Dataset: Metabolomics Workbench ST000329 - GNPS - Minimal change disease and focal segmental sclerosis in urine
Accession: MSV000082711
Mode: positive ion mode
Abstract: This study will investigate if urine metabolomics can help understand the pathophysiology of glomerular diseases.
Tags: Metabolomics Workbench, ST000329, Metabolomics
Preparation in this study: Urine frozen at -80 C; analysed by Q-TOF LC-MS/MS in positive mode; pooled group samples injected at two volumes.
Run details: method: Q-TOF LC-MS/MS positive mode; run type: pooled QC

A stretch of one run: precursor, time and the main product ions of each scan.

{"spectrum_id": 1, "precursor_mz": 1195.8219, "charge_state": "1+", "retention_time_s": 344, "peaks": [[1195.8195,100.0],[953.5543,4.7],[899.5903,3.7],[898.4924,3.3],[897.4728,4.1],[842.4035,8.4],[841.4247,3.8],[786.3562,2.9],[785.3441,6.2],[732.4228,3.6],[731.4158,10.6],[729.2892,9.2],[675.3411,6.0],[620.2543,2.0],[619.2946,2.3],[564.2310,3.2],[563.2299,7.3],[219.1642,3.0]]}

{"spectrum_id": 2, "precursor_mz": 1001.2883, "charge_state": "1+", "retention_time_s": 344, "peaks": [[506.1053,25.6],[504.0982,28.9],[448.1126,21.3],[447.1273,26.4],[446.1222,32.5],[445.1190,42.5],[431.0889,39.5],[430.0901,46.1],[429.0912,63.2],[374.1005,27.6],[373.1024,51.4],[372.1020,75.8],[371.1012,100.0],[357.0654,55.7],[356.0724,47.4],[355.0710,64.5],[282.0525,22.9],[281.0470,57.9]]}

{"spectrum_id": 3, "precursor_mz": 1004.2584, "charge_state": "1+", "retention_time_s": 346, "peaks": [[449.1039,79.9],[446.1224,63.3],[432.0777,81.3],[431.0885,49.2],[429.0999,65.0],[374.1016,100.0],[373.1003,56.2],[372.0984,54.5],[371.1056,56.1],[359.0688,59.0],[358.0732,63.5],[357.0693,91.2],[356.0673,71.0],[355.0644,65.6],[342.0218,55.5],[309.2782,55.8],[307.2557,87.1],[283.0483,78.6]]}

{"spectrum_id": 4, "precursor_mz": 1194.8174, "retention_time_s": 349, "peaks": [[1194.8121,100.0],[1126.4138,1.6],[1107.5948,2.2],[953.5143,2.2],[953.1154,2.3],[897.4760,13.7],[844.1998,1.7],[842.9650,1.7],[841.4184,11.1],[787.4579,1.5],[785.3651,3.2],[731.4277,11.7],[729.2892,6.4],[675.3220,2.7],[619.2797,3.8],[563.2219,4.9],[546.8913,1.6],[260.1721,2.4]]}

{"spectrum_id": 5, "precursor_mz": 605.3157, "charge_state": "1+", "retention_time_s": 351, "peaks": [[605.3182,100.0],[534.6790,19.0],[399.1586,42.9],[335.1826,31.8],[297.1445,20.2],[283.1519,19.6],[281.1139,27.1],[279.1142,90.1],[271.1985,66.7],[241.1859,24.1],[241.0667,41.8],[223.0445,19.4],[215.1479,34.9],[213.1626,24.0],[184.9843,25.3],[109.1022,27.1],[57.0729,21.7],[41.0365,48.7]]}

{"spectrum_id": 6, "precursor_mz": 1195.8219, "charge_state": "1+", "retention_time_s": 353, "peaks": [[1195.8248,100.0],[954.5198,3.5],[898.4590,3.8],[897.4729,4.3],[842.4166,9.4],[841.4117,4.9],[788.4926,3.4],[786.3657,8.0],[785.3478,11.2],[732.3888,3.3],[731.4080,10.6],[730.2963,3.3],[729.2853,13.4],[689.6353,2.8],[675.3639,11.1],[619.2885,10.2],[563.2274,9.1],[219.1770,5.2]]}

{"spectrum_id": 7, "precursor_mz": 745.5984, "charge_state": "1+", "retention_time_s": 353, "peaks": [[604.7629,2.5],[604.5375,69.0],[603.5283,9.5],[266.2552,4.0],[263.2274,2.3],[247.2387,2.4],[184.2021,2.7],[184.0730,100.0],[86.1048,2.5]]}

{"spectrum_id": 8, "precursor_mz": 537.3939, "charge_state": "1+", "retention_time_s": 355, "peaks": [[537.3934,100.0],[529.8362,2.9],[497.3405,1.2],[356.7464,1.7],[327.3354,3.6],[310.3213,4.5],[299.3088,3.1],[283.6953,2.1],[282.2807,33.1],[281.3503,1.4],[281.2892,13.2],[272.2595,1.1],[254.2443,2.2],[118.9514,1.1],[83.0936,2.9],[77.9623,2.7],[46.9717,2.4],[43.0558,2.6]]}

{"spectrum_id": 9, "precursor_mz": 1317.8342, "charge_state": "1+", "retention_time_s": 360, "peaks": [[1199.3820,18.7],[1098.7042,14.6],[1097.7009,31.7],[996.5697,13.7],[995.6668,15.5],[994.6156,100.0],[993.6270,43.3],[902.7451,17.1],[902.6238,25.8],[789.4714,17.5],[763.4172,15.6],[709.8010,27.1],[703.3837,16.3],[617.7081,21.0],[445.9323,20.2],[260.2161,14.6],[240.7642,16.5],[102.9344,15.5]]}

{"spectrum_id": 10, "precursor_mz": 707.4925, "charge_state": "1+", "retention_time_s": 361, "peaks": [[707.4924,10.3],[663.4500,10.5],[607.3854,6.0],[551.3229,3.6],[45.0454,100.0]]}

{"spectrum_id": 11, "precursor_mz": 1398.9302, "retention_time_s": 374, "peaks": [[1158.6011,14.7],[1157.8077,14.9],[1157.6434,100.0],[1103.6864,41.4],[1101.6088,20.4],[1070.1984,10.6],[1047.6663,18.0],[1045.5372,14.3],[991.6760,11.9],[991.5919,43.7],[989.6011,15.5],[989.4436,74.9],[935.5238,28.3],[879.4731,13.1],[834.5416,15.1],[651.9884,11.0],[374.8411,32.5],[259.1678,18.1]]}

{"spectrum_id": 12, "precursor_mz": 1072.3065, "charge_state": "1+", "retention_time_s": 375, "peaks": [[1072.3004,6.2],[1037.2704,4.3],[594.1456,3.3],[577.1391,3.2],[520.1524,3.8],[519.1355,9.2],[503.1017,17.7],[445.1194,52.8],[429.0871,53.5],[371.0989,100.0],[356.0580,6.2],[355.0682,76.1],[341.0204,9.4],[297.0823,8.1],[281.0512,25.7],[223.0570,8.2],[221.0838,6.6],[207.0334,3.8]]}

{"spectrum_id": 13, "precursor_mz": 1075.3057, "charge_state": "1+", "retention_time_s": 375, "peaks": [[505.0926,17.8],[447.1129,35.0],[446.1240,33.5],[445.1162,40.3],[432.0918,19.8],[431.0844,26.4],[430.0821,30.0],[429.0865,51.6],[373.0997,42.8],[372.0997,69.0],[371.1027,58.4],[357.0674,39.4],[356.0700,59.7],[355.0672,100.0],[341.0150,20.0],[297.0814,33.5],[281.0490,48.5],[73.0468,20.4]]}

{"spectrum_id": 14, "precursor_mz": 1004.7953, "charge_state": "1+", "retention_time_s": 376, "peaks": [[1004.7874,100.0],[913.6692,2.4],[883.8949,2.2],[719.4246,3.8],[681.8723,2.5],[659.4403,2.1],[489.3490,5.8],[461.0189,2.5],[443.7204,3.7],[436.0320,2.1],[432.9693,4.1],[335.0248,2.1],[310.2842,2.8],[310.0165,2.5],[309.2753,52.5],[219.0732,4.5],[145.9135,2.2],[119.9306,2.3]]}

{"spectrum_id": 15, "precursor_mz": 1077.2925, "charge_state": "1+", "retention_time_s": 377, "peaks": [[520.1330,24.0],[448.1211,35.9],[432.0908,37.6],[431.0844,59.5],[430.0825,37.6],[429.0852,32.0],[374.0948,35.4],[373.0988,95.1],[372.0993,49.6],[371.1010,51.8],[358.0705,52.7],[357.0641,100.0],[356.0704,29.0],[355.0698,36.7],[283.0501,32.2],[281.0482,27.1],[147.0667,25.6],[73.0446,21.6]]}

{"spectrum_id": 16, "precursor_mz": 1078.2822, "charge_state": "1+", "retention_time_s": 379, "peaks": [[860.1024,26.1],[524.1201,27.1],[448.1133,37.9],[447.1134,58.8],[445.1286,32.9],[431.0841,37.0],[430.0815,37.2],[374.0842,57.1],[373.1012,100.0],[372.7346,26.2],[372.1076,29.1],[371.1087,50.6],[358.0676,42.3],[357.0698,57.6],[356.0699,38.7],[283.0461,58.7],[281.0547,35.3],[73.0449,31.3]]}

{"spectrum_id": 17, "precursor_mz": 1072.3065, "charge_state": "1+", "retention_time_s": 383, "peaks": [[1037.2800,13.8],[775.6223,15.0],[644.8608,9.7],[577.1182,13.4],[505.0820,9.9],[503.1611,12.1],[503.1009,39.7],[489.3856,12.1],[473.9618,9.6],[445.1907,17.2],[445.1154,40.4],[429.0814,23.6],[371.0999,87.5],[355.0667,100.0],[323.2917,9.3],[281.0494,25.0],[223.0880,10.6],[64.9792,9.1]]}

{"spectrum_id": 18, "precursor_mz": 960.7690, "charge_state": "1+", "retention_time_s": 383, "peaks": [[960.7663,100.0],[933.9550,4.0],[836.7059,2.2],[828.3061,2.2],[767.5032,2.5],[765.5198,3.3],[672.6799,2.0],[664.3036,2.3],[647.7814,2.1],[628.8718,2.2],[372.4036,2.5],[338.1484,2.2],[324.2567,3.3],[309.8651,3.6],[309.2762,74.9],[291.2639,3.0],[222.2479,2.0],[164.9193,2.0]]}

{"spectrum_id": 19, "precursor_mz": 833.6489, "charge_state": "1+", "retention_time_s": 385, "peaks": [[833.6398,100.0],[819.9932,2.8],[778.3364,2.8],[775.5798,2.9],[774.7529,2.6],[774.5665,31.4],[765.9424,3.3],[765.6368,3.4],[765.5263,19.1],[764.4647,2.7],[650.6592,4.6],[650.5836,16.6],[552.7190,2.4],[523.0270,2.6],[520.3597,9.3],[491.2981,4.7],[184.0676,5.9],[86.1020,2.7]]}

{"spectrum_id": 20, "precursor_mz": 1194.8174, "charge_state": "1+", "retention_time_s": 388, "peaks": [[1194.8207,100.0],[1173.5278,4.4],[1163.3374,3.9],[1056.8809,4.1],[957.7881,4.0],[897.4755,23.2],[878.2182,3.9],[841.4124,15.9],[675.3406,10.1],[627.3598,5.9],[618.5444,3.5],[566.0339,7.0],[559.4150,5.7],[559.3464,19.0],[538.8845,3.9],[478.1096,4.7],[457.7819,3.6],[374.0936,5.2]]}

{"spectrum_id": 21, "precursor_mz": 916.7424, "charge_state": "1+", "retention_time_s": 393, "peaks": [[916.7359,100.0],[880.7896,4.3],[870.3987,9.5],[795.8404,9.1],[776.5035,4.9],[710.8074,4.0],[618.6993,4.0],[568.5235,5.2],[505.5724,4.0],[493.2237,4.0],[478.1846,4.6],[338.7474,4.1],[326.8955,4.0],[326.1793,4.2],[309.7405,4.6],[309.2737,77.4],[273.2480,4.0],[225.0999,6.1]]}

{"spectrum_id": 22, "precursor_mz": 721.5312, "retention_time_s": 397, "peaks": [[627.7772,6.7],[607.3762,14.5],[580.5361,78.6],[579.7589,6.9],[579.5382,38.8],[481.8308,12.5],[360.3107,21.8],[354.3690,7.3],[353.2613,6.7],[278.2058,9.0],[184.0928,13.3],[184.0666,20.7],[128.0135,6.8],[125.1368,7.0],[123.1115,12.2],[110.1015,15.3],[60.9109,16.4],[59.0621,100.0]]}

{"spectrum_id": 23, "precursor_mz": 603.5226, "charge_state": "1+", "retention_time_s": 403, "peaks": [[603.5247,100.0],[573.0521,7.5],[564.8327,7.2],[528.0314,7.6],[511.4531,9.9],[318.9193,10.8],[298.1992,7.1],[268.3242,9.7],[265.8601,7.0],[262.9166,12.5],[253.7612,8.1],[247.1524,7.0],[240.9605,7.5],[203.8400,6.9],[197.1139,7.6],[173.9792,7.2],[172.1512,6.9],[92.8886,8.1]]}

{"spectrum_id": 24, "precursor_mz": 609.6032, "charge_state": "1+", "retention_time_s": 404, "peaks": [[567.8519,10.5],[565.5677,43.0],[480.8727,16.2],[329.1010,11.8],[328.3727,12.4],[328.3340,40.3],[327.3559,32.3],[317.1196,14.1],[310.3559,12.4],[310.3013,30.5],[309.3273,21.7],[303.0128,9.6],[299.2976,100.0],[284.3099,10.5],[284.2653,9.9],[282.2870,17.8],[281.2812,13.1],[45.0477,39.1]]}

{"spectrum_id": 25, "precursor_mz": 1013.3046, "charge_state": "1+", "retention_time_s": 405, "peaks": [[504.0977,21.6],[503.1108,63.7],[447.1429,19.0],[445.1195,46.8],[430.0819,22.1],[429.0859,100.0],[372.0980,75.5],[371.1424,19.1],[371.0951,82.4],[356.1114,23.3],[356.0633,71.7],[355.0681,61.4],[341.0134,46.9],[281.0545,42.6],[238.0816,24.6],[237.1027,21.4],[237.0779,35.2],[221.0793,25.9]]}

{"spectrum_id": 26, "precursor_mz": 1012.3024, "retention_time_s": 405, "peaks": [[977.2786,19.3],[964.2473,8.4],[755.2292,7.7],[519.1406,15.9],[503.1071,34.6],[483.4818,8.0],[445.1284,61.3],[429.0906,79.9],[371.1939,8.5],[371.1010,100.0],[355.1179,22.8],[355.0681,84.7],[341.0240,23.7],[281.0512,57.1],[266.1649,8.6],[239.9789,12.9],[237.0812,42.1],[221.0808,39.2]]}

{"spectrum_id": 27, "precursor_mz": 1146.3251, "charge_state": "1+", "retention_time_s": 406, "peaks": [[1146.3348,15.8],[1112.2670,4.5],[1111.2968,10.4],[577.1204,7.8],[519.1324,18.8],[503.1083,22.7],[446.1147,5.4],[445.1212,77.9],[429.0882,73.2],[372.1056,9.8],[371.2290,4.9],[371.1008,100.0],[355.0673,81.9],[341.0171,9.3],[297.0757,6.7],[281.0505,25.6],[223.0553,10.2],[221.0815,8.3]]}

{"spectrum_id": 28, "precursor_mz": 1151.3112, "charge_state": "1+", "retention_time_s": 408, "peaks": [[579.1245,20.5],[505.1130,25.8],[448.1199,22.5],[447.1253,31.0],[446.1197,27.6],[445.1182,55.3],[431.0818,65.0],[430.0794,26.8],[429.0871,23.6],[374.1038,24.5],[373.0996,57.5],[372.0963,58.9],[371.1024,34.1],[358.0627,29.0],[357.0646,100.0],[356.0644,22.7],[355.0721,46.1],[283.0480,45.5]]}

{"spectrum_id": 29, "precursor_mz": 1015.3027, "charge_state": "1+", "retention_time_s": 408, "peaks": [[503.1035,30.6],[445.1222,38.1],[432.0963,27.6],[431.0818,64.8],[430.0828,21.9],[429.0834,75.5],[373.0885,47.8],[372.1133,69.5],[371.0976,35.4],[369.1259,21.6],[357.0596,32.0],[356.0616,100.0],[355.0694,34.5],[314.1176,26.2],[282.0741,32.1],[281.0487,95.5],[237.0779,22.5],[222.0850,36.9]]}

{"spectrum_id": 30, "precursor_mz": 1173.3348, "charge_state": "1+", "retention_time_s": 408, "peaks": [[1173.3389,64.4],[1169.6587,4.7],[1139.4384,8.5],[1105.0942,6.3],[1045.0352,13.3],[1014.7309,13.9],[921.5161,4.7],[889.5565,4.6],[807.9818,5.3],[756.3054,4.4],[738.7943,4.5],[689.1369,8.2],[502.4767,4.6],[403.8596,5.0],[312.0018,6.0],[277.2003,5.3],[207.2486,4.7],[45.0439,100.0]]}

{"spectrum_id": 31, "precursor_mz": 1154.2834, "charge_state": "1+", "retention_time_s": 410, "peaks": [[1154.2670,100.0],[984.7456,4.7],[968.5345,4.0],[668.6315,3.6],[450.1164,6.9],[449.1028,4.5],[447.1039,5.2],[431.0853,7.3],[430.1178,4.3],[429.0859,3.2],[374.1216,4.9],[373.0989,6.0],[371.0973,3.2],[361.0581,4.4],[360.0473,4.0],[283.0536,5.8],[226.1214,3.5],[223.0644,12.2]]}

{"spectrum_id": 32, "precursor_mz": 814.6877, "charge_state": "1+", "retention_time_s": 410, "peaks": [[814.6810,10.7],[185.0751,10.0],[184.0719,100.0]]}

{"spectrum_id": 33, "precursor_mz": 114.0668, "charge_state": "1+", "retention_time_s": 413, "peaks": [[111.1397,13.8],[90.3588,8.6],[88.5712,10.0],[87.5793,10.1],[82.2809,15.6],[68.3659,9.3],[62.5810,11.6],[44.1108,10.7],[44.0764,20.7],[44.0489,100.0]]}

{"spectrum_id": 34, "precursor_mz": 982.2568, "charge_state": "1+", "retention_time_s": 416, "peaks": [[982.2583,10.8],[915.8577,6.8],[855.6945,7.1],[835.6819,7.6],[519.1594,6.4],[445.1217,28.1],[429.0948,44.1],[415.0266,10.2],[371.2115,7.0],[371.0970,100.0],[356.0743,15.7],[355.0685,49.0],[341.0089,11.2],[333.2824,9.6],[333.2463,19.5],[281.0506,37.2],[59.0473,10.2],[55.0178,7.2]]}

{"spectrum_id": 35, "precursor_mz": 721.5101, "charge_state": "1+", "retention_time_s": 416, "peaks": [[689.3489,4.8],[677.3495,4.6],[580.5456,12.9],[553.4614,6.7],[508.2704,6.4],[508.0206,7.7],[458.7903,4.4],[457.9049,4.8],[455.1654,5.9],[455.1202,6.8],[421.2897,4.9],[395.0404,5.4],[274.8422,8.4],[263.8938,25.0],[139.0097,4.4],[60.0540,15.5],[59.0798,18.9],[59.0587,100.0]]}

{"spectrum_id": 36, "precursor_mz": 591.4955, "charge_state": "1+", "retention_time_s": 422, "peaks": [[591.4937,100.0],[541.4337,5.6],[509.2079,4.7],[485.2950,7.4],[454.1751,6.2],[411.0224,4.1],[378.7928,4.1],[373.0127,8.8],[349.0885,14.2],[347.1426,6.2],[269.0743,5.1],[231.1642,5.1],[226.2510,7.7],[142.1728,4.3],[133.0853,5.5],[71.0984,4.5],[59.9868,5.7],[44.0500,6.5]]}

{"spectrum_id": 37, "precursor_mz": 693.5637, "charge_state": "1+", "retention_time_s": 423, "peaks": [[693.5607,100.0],[687.6898,5.8],[653.7185,4.7],[649.5266,4.5],[589.4212,4.8],[572.4473,4.8],[562.5539,5.4],[517.7721,19.4],[458.1755,5.0],[423.3296,5.8],[409.2775,5.2],[258.8612,5.0],[248.9436,4.4],[161.1402,5.8],[151.1510,5.7],[148.0370,4.5],[97.8863,4.4],[73.0775,21.0]]}

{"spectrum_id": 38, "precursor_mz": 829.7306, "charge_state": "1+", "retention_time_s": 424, "peaks": [[734.0585,11.1],[721.5547,8.5],[592.4930,9.5],[553.4534,47.9],[535.4462,11.8],[369.2993,87.3],[351.2978,24.0],[309.2779,8.3],[242.2576,100.0],[167.1389,26.7],[154.8373,8.2],[149.1294,12.7],[133.0862,13.1],[115.8875,9.6],[85.9771,10.6],[72.0922,9.1],[49.9406,12.1],[43.0556,22.5]]}

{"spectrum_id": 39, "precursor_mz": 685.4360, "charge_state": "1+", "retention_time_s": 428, "peaks": [[685.4387,100.0],[673.9165,4.6],[666.7447,7.6],[666.6332,11.9],[598.4515,5.6],[497.7885,4.3],[436.9062,16.7],[426.8473,5.0],[419.3115,4.5],[419.2269,6.6],[373.0239,4.3],[336.4149,5.2],[201.9661,6.6],[184.8423,4.8],[182.1657,4.7],[126.9826,4.7],[121.1162,4.3],[115.8759,4.9]]}

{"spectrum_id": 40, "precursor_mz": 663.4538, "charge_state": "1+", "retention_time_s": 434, "peaks": [[663.4455,55.7],[618.2572,7.2],[607.4927,8.2],[607.3881,53.2],[595.7423,7.2],[585.9684,6.7],[576.0967,10.8],[572.6274,6.3],[552.3138,13.6],[551.5884,13.0],[551.3286,83.4],[509.2155,6.8],[495.4211,11.3],[495.2722,100.0],[478.1227,7.3],[369.9576,6.7],[280.7510,6.7],[48.0325,6.7]]}

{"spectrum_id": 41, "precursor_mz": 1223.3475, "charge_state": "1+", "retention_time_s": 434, "peaks": [[1188.3044,33.7],[505.1083,30.8],[504.1042,18.4],[503.1052,24.7],[447.1186,55.1],[446.1191,31.9],[445.1153,62.6],[431.0771,38.5],[430.0882,55.5],[429.0847,53.5],[373.1039,41.3],[372.0995,56.2],[371.1036,100.0],[357.0618,26.4],[356.0712,54.2],[355.0716,78.1],[341.0155,21.9],[281.0494,48.0]]}

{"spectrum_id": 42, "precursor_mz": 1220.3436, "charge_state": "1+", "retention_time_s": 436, "peaks": [[1185.2900,4.6],[519.1371,12.0],[503.2196,3.5],[503.1091,35.6],[446.1143,5.4],[445.1208,67.8],[430.0830,10.9],[429.0922,53.6],[415.0322,4.4],[372.0946,6.4],[371.2184,4.3],[371.1009,100.0],[355.0694,57.5],[341.0229,5.4],[297.0843,4.5],[281.0515,32.0],[223.0654,6.4],[221.0840,5.9]]}

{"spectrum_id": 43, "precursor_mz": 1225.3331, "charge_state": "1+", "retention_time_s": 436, "peaks": [[504.1073,44.7],[448.1213,51.2],[447.1257,38.4],[445.1217,39.6],[432.0865,34.2],[431.0850,62.3],[430.0924,40.5],[429.0898,65.3],[374.0988,32.4],[373.0975,98.8],[372.1023,69.4],[371.1011,100.0],[357.0719,41.5],[356.0755,68.8],[355.0686,43.5],[342.0177,29.8],[281.0518,33.6],[221.0799,44.6]]}

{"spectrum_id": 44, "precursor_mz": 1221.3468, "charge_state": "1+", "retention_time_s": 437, "peaks": [[1186.3035,7.1],[519.1369,8.1],[504.1076,14.2],[503.1046,30.9],[446.1130,18.9],[445.1207,65.0],[430.0830,24.7],[429.0870,56.2],[372.1046,29.1],[371.1026,63.0],[356.0697,14.2],[355.0716,100.0],[341.0290,8.8],[295.1010,10.8],[282.0477,9.2],[281.0505,23.1],[266.9925,7.2],[223.0585,8.1]]}

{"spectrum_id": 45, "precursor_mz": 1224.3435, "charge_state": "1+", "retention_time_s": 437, "peaks": [[505.1005,26.9],[503.1138,27.1],[447.1185,53.2],[446.1146,35.2],[445.1188,34.7],[432.0779,25.2],[431.0863,79.2],[430.0863,57.0],[429.0830,53.5],[373.0979,58.3],[372.0978,73.4],[371.1050,77.4],[357.0663,28.9],[356.0689,34.8],[355.0681,100.0],[282.0521,30.1],[281.0543,26.0],[221.0807,26.0]]}

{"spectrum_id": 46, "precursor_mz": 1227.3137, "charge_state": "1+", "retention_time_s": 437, "peaks": [[506.1106,44.9],[448.1149,29.8],[446.1135,26.5],[433.0647,45.9],[432.1284,39.4],[432.0864,51.6],[431.0822,43.8],[373.0910,100.0],[372.1083,51.1],[371.1024,58.1],[358.0640,33.8],[357.0782,43.2],[356.0712,30.5],[355.0727,48.6],[343.0103,35.6],[298.0724,51.4],[225.0607,26.2],[221.1584,35.3]]}

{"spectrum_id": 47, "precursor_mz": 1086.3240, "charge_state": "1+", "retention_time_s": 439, "peaks": [[1086.3156,7.0],[577.1276,11.9],[519.1364,12.9],[503.1042,48.5],[445.1754,8.2],[445.1142,50.8],[429.0854,62.9],[371.1000,84.0],[355.0692,100.0],[297.0923,8.6],[297.0656,12.2],[295.0992,10.4],[281.0473,19.9],[237.0782,17.2],[221.0891,7.0],[147.0651,8.8],[45.0650,6.8],[45.0468,20.0]]}

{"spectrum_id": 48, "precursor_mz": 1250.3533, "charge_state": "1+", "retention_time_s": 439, "peaks": [[1170.6388,17.3],[1148.6362,4.9],[1086.0284,5.0],[970.6308,5.2],[870.4628,13.1],[869.4682,10.1],[679.2709,5.2],[674.3774,5.9],[628.5255,5.2],[587.5678,12.5],[299.8726,5.5],[287.6843,5.1],[194.8136,5.2],[194.1007,5.6],[103.0914,5.9],[46.0475,24.8],[45.0735,12.1],[45.0451,100.0]]}

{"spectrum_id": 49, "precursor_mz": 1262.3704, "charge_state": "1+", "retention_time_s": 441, "peaks": [[1199.6653,6.9],[1192.3746,6.0],[1171.9047,18.0],[1073.5656,8.0],[990.5919,7.4],[945.6487,7.6],[860.9231,8.1],[801.7579,6.6],[702.5923,5.6],[648.6906,5.1],[616.5806,10.2],[541.1219,5.6],[345.0063,5.4],[244.0824,6.9],[201.8435,5.3],[159.8524,5.2],[109.8789,5.7],[59.0611,100.0]]}

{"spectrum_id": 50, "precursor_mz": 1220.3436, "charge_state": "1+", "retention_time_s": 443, "peaks": [[1185.2985,47.9],[1119.0142,22.5],[1100.5814,22.7],[658.8534,20.2],[519.1738,23.7],[519.1306,28.3],[516.4155,36.0],[503.1032,21.9],[445.1870,25.2],[445.1216,86.5],[429.0810,89.3],[389.1139,18.9],[371.0989,41.9],[355.0747,100.0],[281.0441,18.9],[222.0768,30.1],[221.1096,20.7],[221.0822,29.2]]}

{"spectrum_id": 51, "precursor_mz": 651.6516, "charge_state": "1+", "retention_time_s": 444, "peaks": [[586.8721,3.1],[454.5450,2.9],[450.0717,3.1],[446.1159,3.0],[399.4250,8.1],[396.8692,3.1],[392.9994,3.6],[392.4190,3.0],[327.3344,17.3],[309.2887,6.7],[308.9422,2.9],[307.2545,7.2],[272.0889,3.9],[245.2413,3.9],[223.1133,3.6],[60.0669,8.0],[59.0605,100.0],[42.0348,13.1]]}

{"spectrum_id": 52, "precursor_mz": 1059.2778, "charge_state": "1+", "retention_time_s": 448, "peaks": [[1059.2817,21.8],[520.1257,30.9],[505.1075,22.2],[504.1028,28.2],[446.1115,61.8],[445.1087,58.5],[431.0858,24.7],[429.1063,28.1],[417.0186,25.4],[374.0927,40.6],[373.1006,78.3],[371.0995,100.0],[355.0589,71.9],[343.0053,24.6],[341.0124,30.1],[295.0855,39.5],[149.0369,41.1],[73.0547,45.0]]}

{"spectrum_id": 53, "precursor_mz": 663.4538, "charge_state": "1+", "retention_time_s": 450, "peaks": [[663.4561,14.4],[651.1483,6.0],[607.4735,8.7],[607.3856,64.5],[579.0156,8.4],[568.4241,7.2],[552.3169,6.5],[551.3242,100.0],[525.7832,11.1],[495.3795,8.3],[495.2650,59.1],[493.3984,8.2],[439.2121,28.4],[418.1698,8.3],[383.1454,11.4],[127.0358,15.2],[80.0505,9.3],[70.0635,34.7]]}

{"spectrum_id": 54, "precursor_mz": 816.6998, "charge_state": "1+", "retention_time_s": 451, "peaks": [[816.6982,10.7],[798.6755,3.7],[185.0767,10.1],[184.1922,2.2],[184.0732,100.0],[86.0973,5.0]]}

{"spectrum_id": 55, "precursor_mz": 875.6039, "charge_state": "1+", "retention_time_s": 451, "peaks": [[875.6093,100.0],[870.8442,2.7],[834.2339,2.8],[816.4619,3.8],[815.3454,3.0],[725.2296,2.8],[721.2904,2.9],[654.4791,2.6],[593.4453,2.3],[593.3477,2.9],[562.5269,5.3],[503.7769,2.9],[436.4811,4.0],[374.3456,2.8],[338.2613,2.4],[298.1199,2.7],[216.9701,2.4],[100.0295,2.5]]}

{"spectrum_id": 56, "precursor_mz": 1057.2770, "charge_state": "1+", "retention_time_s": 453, "peaks": [[520.1428,16.6],[519.1547,9.9],[504.1010,12.3],[447.1887,13.8],[446.1220,33.5],[445.1204,15.6],[430.1025,21.3],[429.1270,10.7],[429.0895,17.6],[372.0998,14.7],[371.0948,100.0],[356.0732,8.9],[355.0715,67.1],[341.0580,8.8],[341.0177,23.2],[298.9689,12.0],[224.0647,9.0],[223.0566,11.8]]}

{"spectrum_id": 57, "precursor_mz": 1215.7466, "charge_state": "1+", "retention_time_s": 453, "peaks": [[1096.6866,49.5],[1070.3895,48.0],[807.9654,58.6],[639.5034,48.0],[631.5678,51.0],[628.2664,66.6],[610.5964,54.7],[605.2288,56.0],[530.9199,55.2],[407.6872,48.0],[404.0073,55.0],[398.0142,55.5],[300.7985,52.2],[267.1183,47.9],[212.1921,49.9],[152.1119,51.0],[125.9282,100.0],[122.0853,66.5]]}

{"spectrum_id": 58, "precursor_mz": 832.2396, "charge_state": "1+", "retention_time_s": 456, "peaks": [[771.5854,9.4],[650.6381,9.0],[630.6293,6.9],[577.1307,12.0],[504.5094,8.6],[503.1090,9.7],[449.4238,6.6],[429.0778,27.1],[416.0532,6.2],[408.9403,6.1],[356.0507,4.7],[355.1237,20.1],[355.0709,100.0],[354.9859,7.4],[341.0189,10.4],[295.1061,12.0],[281.0505,24.0],[221.0831,33.2]]}

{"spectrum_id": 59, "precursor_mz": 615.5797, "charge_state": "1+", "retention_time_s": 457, "peaks": [[615.5826,100.0],[598.4232,4.2],[597.6078,5.9],[589.3532,4.3],[512.0903,4.7],[510.3109,4.1],[489.8872,5.3],[460.1833,4.5],[398.1403,5.1],[392.9651,5.0],[342.3086,7.7],[341.2841,15.6],[341.0038,7.9],[331.7361,4.3],[309.3123,15.7],[267.7289,4.4],[134.0866,6.8],[52.9792,4.6]]}

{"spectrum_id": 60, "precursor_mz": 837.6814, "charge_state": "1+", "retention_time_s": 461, "peaks": [[837.6852,100.0],[829.1039,1.8],[783.1924,1.6],[780.0151,1.8],[778.8388,1.5],[778.6079,54.0],[655.6393,1.8],[654.6152,12.0],[571.5478,1.5],[554.1127,1.8],[356.0260,1.3],[283.0637,3.9],[282.0443,2.7],[222.0789,2.6],[152.1191,1.3],[102.0863,6.9],[86.1188,1.3],[86.0938,6.3]]}

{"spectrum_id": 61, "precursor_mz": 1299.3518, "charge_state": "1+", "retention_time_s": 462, "peaks": [[506.1013,23.6],[447.1084,50.0],[446.1155,50.4],[445.1248,57.9],[432.0781,26.5],[431.0857,79.9],[430.0876,33.2],[429.0884,52.8],[374.0919,53.9],[373.1011,49.5],[372.1045,45.1],[371.1004,67.4],[357.0675,60.9],[356.0799,38.4],[355.0628,100.0],[283.0493,40.0],[281.0507,64.6],[147.0628,23.1]]}

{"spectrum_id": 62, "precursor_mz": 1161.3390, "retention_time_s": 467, "peaks": [[1161.3232,18.8],[1096.2163,18.5],[503.1131,32.6],[446.1102,35.8],[445.1217,54.3],[430.0936,67.6],[429.0833,88.5],[373.0890,14.2],[372.1031,45.5],[371.0981,62.3],[356.0681,76.2],[355.0702,100.0],[282.0422,16.4],[281.0574,59.2],[266.9947,15.1],[237.0817,59.8],[223.0710,15.3],[221.0811,36.3]]}

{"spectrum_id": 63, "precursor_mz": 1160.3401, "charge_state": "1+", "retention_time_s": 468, "peaks": [[1111.2743,25.5],[955.9205,15.5],[854.5911,12.4],[839.6907,12.6],[785.1017,35.0],[675.8568,12.1],[503.1113,54.3],[445.1817,11.3],[445.1216,55.1],[429.0841,100.0],[388.0953,15.8],[372.1151,14.8],[371.1063,80.5],[355.0678,63.9],[281.0434,46.0],[237.0799,51.9],[221.0811,13.3],[73.0081,13.7]]}

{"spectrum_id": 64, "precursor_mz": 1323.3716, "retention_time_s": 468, "peaks": [[1172.4065,32.0],[1007.5909,38.2],[985.4429,24.2],[863.6904,24.0],[845.4077,22.2],[828.0236,18.3],[803.8896,17.9],[790.8934,23.4],[755.6942,17.9],[706.5363,23.0],[582.4285,27.8],[581.0363,19.4],[440.1878,18.0],[400.7812,18.3],[161.9145,25.6],[109.9383,23.9],[48.9286,18.3],[45.0449,100.0]]}

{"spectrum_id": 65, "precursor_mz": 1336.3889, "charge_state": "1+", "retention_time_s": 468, "peaks": [[1020.5585,16.9],[758.8854,9.0],[748.2740,9.4],[737.7042,9.0],[682.3013,19.8],[643.5046,9.4],[615.1618,11.7],[603.6765,9.3],[522.7002,9.9],[497.1963,9.2],[436.4546,9.9],[403.4189,10.8],[272.2508,11.8],[248.9074,9.0],[99.8687,14.8],[59.0750,35.1],[59.0585,100.0],[42.0330,10.4]]}

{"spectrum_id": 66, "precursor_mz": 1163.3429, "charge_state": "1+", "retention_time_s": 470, "peaks": [[754.6707,22.7],[736.8306,24.7],[572.7997,24.9],[521.1360,32.0],[503.1061,41.0],[448.1045,35.8],[447.1171,58.1],[431.0984,59.6],[429.0917,86.0],[372.1171,65.0],[371.0956,25.3],[355.0609,62.6],[342.0131,52.3],[295.1054,27.7],[281.0460,100.0],[237.0835,88.3],[185.0363,27.7],[45.0412,32.1]]}

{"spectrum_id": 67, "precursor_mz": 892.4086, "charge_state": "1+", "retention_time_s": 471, "peaks": [[892.4094,100.0],[810.3674,11.4],[589.0588,9.4],[587.8047,11.9],[563.8903,14.4],[553.5172,20.0],[546.3777,9.5],[537.1257,9.4],[503.0969,21.0],[435.9266,15.7],[433.9760,10.5],[426.0455,10.7],[289.9789,18.3],[213.0973,9.3],[201.9345,12.6],[131.1074,10.1],[131.0738,23.7],[128.0200,9.6]]}

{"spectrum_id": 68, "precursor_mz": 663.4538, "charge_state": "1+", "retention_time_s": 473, "peaks": [[663.4458,71.9],[612.1165,14.7],[608.4686,16.3],[607.4123,55.8],[552.3074,17.0],[551.3278,100.0],[496.2547,25.2],[495.3115,17.6],[495.2662,42.3],[441.6660,16.3],[439.1995,33.1],[439.0732,27.6],[327.1431,14.9],[327.0744,31.2],[304.3354,14.5],[218.2389,39.9],[218.2071,16.2],[109.1315,15.2]]}

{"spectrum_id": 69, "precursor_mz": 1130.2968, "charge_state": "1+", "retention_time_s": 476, "peaks": [[789.1736,14.1],[593.9211,18.8],[593.1625,7.1],[561.1657,7.1],[519.1336,18.9],[447.1226,16.4],[445.1784,26.0],[445.1107,57.2],[438.9784,7.1],[432.6824,8.0],[429.0950,30.6],[374.1433,8.1],[372.0838,8.0],[371.1016,100.0],[355.0682,50.7],[341.0255,19.0],[290.3241,9.5],[260.3181,7.6]]}

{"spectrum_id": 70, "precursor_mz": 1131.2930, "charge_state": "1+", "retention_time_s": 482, "peaks": [[762.8408,11.7],[520.1243,11.3],[503.0996,23.3],[446.1102,11.0],[445.1152,54.4],[429.0934,15.1],[373.1031,22.1],[372.0941,43.9],[371.2180,12.5],[371.1062,100.0],[357.0672,9.9],[356.0677,10.8],[355.0682,30.6],[341.0231,24.9],[297.0876,11.5],[281.0562,10.1],[221.0819,11.1],[192.9350,18.9]]}

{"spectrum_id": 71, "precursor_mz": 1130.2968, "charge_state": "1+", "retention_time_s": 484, "peaks": [[1130.2914,65.5],[1100.9181,18.7],[870.9154,22.3],[842.5380,20.0],[762.3252,17.8],[541.1143,19.8],[503.0777,35.9],[464.7773,17.7],[446.2051,16.5],[446.0876,20.0],[445.1224,60.8],[429.0705,26.1],[415.0427,32.2],[371.0999,100.0],[355.0671,39.2],[281.0585,32.9],[278.0431,17.6],[73.0412,15.4]]}

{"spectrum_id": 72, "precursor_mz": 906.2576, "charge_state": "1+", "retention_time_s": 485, "peaks": [[906.2484,20.7],[889.6143,4.8],[752.9003,3.7],[671.6219,3.9],[555.9067,6.1],[430.0972,14.7],[429.2092,8.0],[429.0902,100.0],[355.0716,43.8],[341.0773,5.4],[341.0207,25.1],[328.0368,4.4],[295.1021,7.2],[281.0590,17.0],[223.1526,10.5],[221.0803,26.0],[207.0284,12.4],[82.9822,3.9]]}

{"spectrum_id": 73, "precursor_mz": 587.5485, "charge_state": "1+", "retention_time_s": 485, "peaks": [[585.5200,65.3],[579.6234,69.7],[560.2404,64.7],[505.7146,70.4],[499.4559,76.3],[491.8470,75.5],[463.4402,75.6],[448.8050,64.3],[436.9270,85.9],[358.3926,64.3],[341.2365,64.5],[323.8284,65.1],[232.8441,75.5],[164.0704,64.6],[162.0970,75.9],[148.1634,64.1],[117.8386,77.1],[59.0501,100.0]]}

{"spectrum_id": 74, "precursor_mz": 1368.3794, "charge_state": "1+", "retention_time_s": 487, "peaks": [[1037.2893,3.3],[890.2495,3.9],[815.1950,3.8],[577.1205,13.5],[519.1301,6.8],[503.1080,35.6],[445.1195,75.8],[430.1182,5.3],[429.0883,44.5],[371.1033,100.0],[355.0703,57.3],[341.0160,4.7],[295.0972,3.9],[281.0497,14.6],[221.0828,5.1],[209.7878,3.3],[73.0502,5.7],[49.9669,4.4]]}
